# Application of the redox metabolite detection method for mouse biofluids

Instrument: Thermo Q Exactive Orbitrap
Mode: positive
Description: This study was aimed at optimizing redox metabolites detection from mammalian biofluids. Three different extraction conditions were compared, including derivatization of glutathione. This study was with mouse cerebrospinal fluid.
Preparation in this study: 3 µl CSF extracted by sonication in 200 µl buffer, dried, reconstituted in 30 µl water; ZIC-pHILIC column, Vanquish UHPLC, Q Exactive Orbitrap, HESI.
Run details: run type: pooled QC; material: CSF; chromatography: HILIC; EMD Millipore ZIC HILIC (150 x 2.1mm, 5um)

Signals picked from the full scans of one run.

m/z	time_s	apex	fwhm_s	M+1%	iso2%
200.201	642	1.3e4	9	-	-
124.076	642	1.2e4	9	-	-
203.052	644	3.0e4	13	-	-
169.086	644	2.1e4	18	-	-
482.404	644	1.9e4	15	-	-
158.117	647	2.4e4	20	-	-
214.180	647	2.1e4	18	-	-
142.969	647	1.8e4	15	-	-
539.162	647	1.8e4	13	-	-
234.134	647	1.7e4	9	-	-
181.159	647	1.7e4	11	-	-
600.518	647	1.3e4	9	-	-
233.149	649	5.5e4	13	-	-
290.948	649	4.0e4	37	-	-
268.190	649	2.8e4	78	-	-
488.357	649	2.2e4	13	-	-
691.004	649	2.2e4	9	-	-
332.005	649	2.1e4	44	-	-
251.046	649	1.9e4	20	-	-
240.142	649	1.9e4	15	-	-
121.101	649	1.8e4	11	-	-
147.076	649	1.7e4	20	-	-
356.966	651	4.1e4	39	-	-
383.013	651	2.9e4	18	-	-
234.028	651	2.8e4	20	-	-
750.944	651	2.7e4	13	-	-
734.979	651	2.6e4	15	-	-
193.002	651	2.5e4	24	-	-
490.982	651	2.2e4	18	-	-
573.490	651	1.8e4	15	-	-
535.264	651	1.8e4	35	-	-
122.096	651	1.7e4	13	-	-
461.001	653	5.1e4	18	-	-
706.983	653	5.1e4	13	-	-
257.044	653	4.7e4	28	-	-
196.982	653	4.3e4	24	-	-
98.984	653	3.9e4	37	-	-
434.943	653	3.2e4	11	-	-
165.051	653	3.1e4	24	-	-
329.028	653	3.0e4	18	-	-
